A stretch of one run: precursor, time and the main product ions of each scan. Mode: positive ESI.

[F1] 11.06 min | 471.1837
big peaks (over 30%): 281.0987 299.1095 299.2577 471.1829
mid-size peaks (10 to 30%): 195.0622 213.0737 300.2605 367.1359 385.1472
small peaks (up to 10%): 57.0708 80.9484 89.0606 95.0860 155.0104 201.2150 282.1024 300.1119 311.3183 333.3681 368.1389 438.8560

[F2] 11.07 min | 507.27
big peaks (over 30%): 104.1073 184.0731 195.0026 253.0151
mid-size peaks (10 to 30%): 254.0189 313.2735 431.9442 490.3282 507.2651
small peaks (up to 10%): 80.9481 82.9457 84.0814 86.0971 92.0998 95.0864 117.0222 176.9928 196.1280 200.0851 265.0125 314.2763 430.9382

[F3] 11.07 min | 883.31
big peaks (over 30%): 181.1008 209.0957
mid-size peaks (10 to 30%): 165.0694 166.0775 210.0995 226.1221
small peaks (up to 10%): 167.0819 182.1046 184.1128 191.0856 191.1460 194.0731 207.1136 216.2099 219.0905 230.1490 256.2416 259.0089 262.1668 344.1249 408.0896 649.9457

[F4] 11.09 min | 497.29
big peaks (over 30%): 104.1073 184.0732 325.2730
mid-size peaks (10 to 30%): 326.2767
small peaks (up to 10%): 69.0705 80.9487 81.0702 83.0859 86.0970 95.0862 98.9843 105.1107 109.1016 135.1168 155.0105 173.0206 185.0769 251.2366 461.2673 470.2108 478.3268

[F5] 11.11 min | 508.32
big peaks (over 30%): 104.1074 184.0731 195.0027 508.3220
mid-size peaks (10 to 30%): 313.2733
small peaks (up to 10%): 80.9483 86.0970 89.0604 105.1108 128.0714 133.0859 141.9716 176.9920 185.0770 204.9660 253.0147 255.0210 314.2751 490.3277 491.3314

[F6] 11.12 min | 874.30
big peaks (over 30%): 181.1009 209.0958
mid-size peaks (10 to 30%): 165.0697 166.0774 194.0728 210.0989
small peaks (up to 10%): 141.0701 167.0820 182.1051 191.0861 214.0046 217.0984 219.0923 226.1217 243.9013 392.9819 409.4839 448.0602 692.2301 704.2477 710.0081 721.4412

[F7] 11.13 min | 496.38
big peaks (over 30%): 104.1073 184.0730 325.2729
small peaks (up to 10%): 69.0705 83.0860 86.0970 95.0861 105.1109 155.0102 185.0768 251.2371 461.2678 478.3266 479.3308 496.3759

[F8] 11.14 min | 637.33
big peaks (over 30%): 283.0186 311.2576 637.3303
mid-size peaks (10 to 30%): 176.9922 312.2618 355.3190 361.2733 483.3298
small peaks (up to 10%): 89.0603 92.0981 105.0402 105.8951 133.0855 155.0102 311.1793 357.0569 545.2884 619.3184

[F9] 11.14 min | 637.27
big peaks (over 30%): 283.0185 311.2574
mid-size peaks (10 to 30%): 89.0603 176.9917 312.2638 355.3187
small peaks (up to 10%): 92.0999 99.9754 133.0860 155.0107 201.0505 230.0976 391.3966 466.6603 483.3303 494.6024 545.2826 576.4595

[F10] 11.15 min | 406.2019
big peaks (over 30%): 212.1179 406.2012
mid-size peaks (10 to 30%): 213.1214 313.1448
small peaks (up to 10%): 73.0288 80.9483 89.0600 92.1060 94.0656 119.0603 195.0914 264.2682

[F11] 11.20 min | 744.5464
big peaks (over 30%): 744.5449
mid-size peaks (10 to 30%): 198.2216
small peaks (up to 10%): 76.9551 89.0601 92.1066 177.0892 195.0026 207.7551 224.2372 242.2480 310.8254 561.2157 601.4446 621.4236 726.5270

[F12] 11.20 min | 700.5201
big peaks (over 30%): 700.5186
mid-size peaks (10 to 30%): 198.2212
small peaks (up to 10%): 67.0589 89.0602 133.0859 224.2375 242.2474 244.7308 505.3026 667.2947 682.5058

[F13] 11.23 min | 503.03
big peaks (over 30%): 251.0178 253.0152 313.2731 428.9416
mid-size peaks (10 to 30%): 252.0217 254.0186 314.2765 429.9435
small peaks (up to 10%): 80.9487 89.0602 99.0920 131.0729 133.0860 172.0997 211.9892 221.9904 223.9893 249.0002 263.0175 265.0147 275.0179 277.0158

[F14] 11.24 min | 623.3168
big peaks (over 30%): 283.0183 341.3045
mid-size peaks (10 to 30%): 342.3075
small peaks (up to 10%): 57.0705 71.0862 83.0860 89.0601 92.0997 95.0859 203.0524 265.0085 284.0212 297.2415 341.2640 443.2502 447.3105

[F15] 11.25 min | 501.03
big peaks (over 30%): 251.0174 313.2733 426.9430
mid-size peaks (10 to 30%): 252.0204
small peaks (up to 10%): 80.9481 85.0290 88.0396 145.0493 162.9742 172.0994 214.8406 221.9921 249.0034 263.0174 275.0175 427.9460 471.2283 478.6713

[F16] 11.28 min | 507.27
big peaks (over 30%): 104.1073 184.0731 195.0026 313.2733 507.2687
mid-size peaks (10 to 30%): 490.3271
small peaks (up to 10%): 80.9484 89.0603 133.0852 145.9383 176.9923 196.0065 314.2760 325.2737

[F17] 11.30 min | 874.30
big peaks (over 30%): 181.1010 209.0959
mid-size peaks (10 to 30%): 165.0697 166.0778 210.0992
small peaks (up to 10%): 167.0826 179.0859 182.1048 191.0855 194.0723 213.0247 219.0916 226.1228 227.1261 706.3232 728.7285

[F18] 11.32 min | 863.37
big peaks (over 30%): 312.2282 408.0923 580.1758 718.2913 750.2789
mid-size peaks (10 to 30%): 128.1068 298.2112 366.2761 543.2587 557.2755 581.1788 607.2262 656.3512 704.2764 706.2977 719.2970 720.3077 721.3093 732.2670 751.2803 764.2999 863.3679

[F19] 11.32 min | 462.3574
big peaks (over 30%): 462.3570
mid-size peaks (10 to 30%): 300.2885 362.2683
small peaks (up to 10%): 51.0710 60.0450 80.9483 82.9455 266.1751 282.2792 301.2930 322.2376 363.2710 458.0544

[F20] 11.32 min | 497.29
big peaks (over 30%): 104.1073 184.0731 325.2730
mid-size peaks (10 to 30%): 326.2766
small peaks (up to 10%): 69.0706 81.0704 86.0970 95.0859 97.1016 105.1108 109.1015 121.1012 149.1323 155.0103 185.0766 251.2365 478.3303

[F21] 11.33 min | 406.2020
big peaks (over 30%): 212.1179
mid-size peaks (10 to 30%): 213.1212 406.2019
small peaks (up to 10%): 94.0656 119.0605 195.0914 313.1440 314.1473

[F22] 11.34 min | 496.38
big peaks (over 30%): 104.1073 184.0731 325.2731
small peaks (up to 10%): 81.0704 83.0863 86.0970 92.1060 95.0859 105.1106 109.1013 155.0099 185.0773 251.2374 461.2651 478.3268 496.3775

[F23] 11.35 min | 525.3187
big peaks (over 30%): 411.2137 525.3182
mid-size peaks (10 to 30%): 168.0213 184.0727 412.2170
small peaks (up to 10%): 58.0659 89.0604 104.1071 157.0262 181.9093 185.0769 201.9606 264.7428 301.6930 492.8000 519.3439

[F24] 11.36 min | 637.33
big peaks (over 30%): 283.0188 311.2573 312.2606 637.3300
mid-size peaks (10 to 30%): 89.0601 176.9924 355.3202 483.3275
small peaks (up to 10%): 126.8893 133.0858 148.0085 176.9779 265.0078 284.0213 343.3568 357.0529 361.2703 376.0330 545.2824 551.6672 627.6464

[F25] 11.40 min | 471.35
big peaks (over 30%): 299.2575 471.3531
mid-size peaks (10 to 30%): 204.1345 300.2609
small peaks (up to 10%): 84.0814 107.9669 129.1018 143.9824 147.1129 155.0104 161.9148 186.1237 197.8755 262.1220

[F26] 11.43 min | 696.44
big peaks (over 30%): 696.4363
mid-size peaks (10 to 30%): 499.3242
small peaks (up to 10%): 133.0860 208.2525 249.8473 356.9398 388.9935 500.3281

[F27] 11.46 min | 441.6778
big peaks (over 30%): 185.0979 351.6631 376.1774 376.6797
mid-size peaks (10 to 30%): 92.1064 339.6643 340.1663 351.1582 368.6666 373.6594 374.1604 375.1707 375.6714 377.1795 389.6714 403.6675 404.1688
small peaks (up to 10%): 186.1045 229.0882 346.6732 372.6504 373.1551

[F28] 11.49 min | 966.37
big peaks (over 30%): 575.2614 603.2567 655.1875 683.1818 684.1844 717.3332 718.3347 797.2592
mid-size peaks (10 to 30%): 225.1030 270.1231 385.1855 403.2001 576.2685 604.2606 665.1736 669.1613 703.3196 783.2497 798.2603 886.4542
small peaks (up to 10%): 221.1289 966.3721

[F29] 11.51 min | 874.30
big peaks (over 30%): 181.1008 209.0958
mid-size peaks (10 to 30%): 165.0697 166.0774 210.0991 226.1221
small peaks (up to 10%): 167.0820 182.1047 184.1123 191.0853 194.0724 198.1267 211.1034 219.0921 227.1229 305.0387 491.5424 547.1702 574.4559 580.0659 630.4738 639.3334

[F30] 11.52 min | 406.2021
big peaks (over 30%): 212.1180
mid-size peaks (10 to 30%): 213.1212 406.2021
small peaks (up to 10%): 73.0290 94.0656 119.0605 195.0907 313.1443 314.1472

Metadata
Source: Theonella swinhoei
Acquired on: Q Exactive
Study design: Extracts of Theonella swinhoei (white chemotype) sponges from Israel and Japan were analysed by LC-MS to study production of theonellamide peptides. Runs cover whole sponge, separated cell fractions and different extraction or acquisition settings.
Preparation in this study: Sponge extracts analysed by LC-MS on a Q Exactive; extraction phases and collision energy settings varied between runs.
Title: Theonella swinhoei (white chemotype)
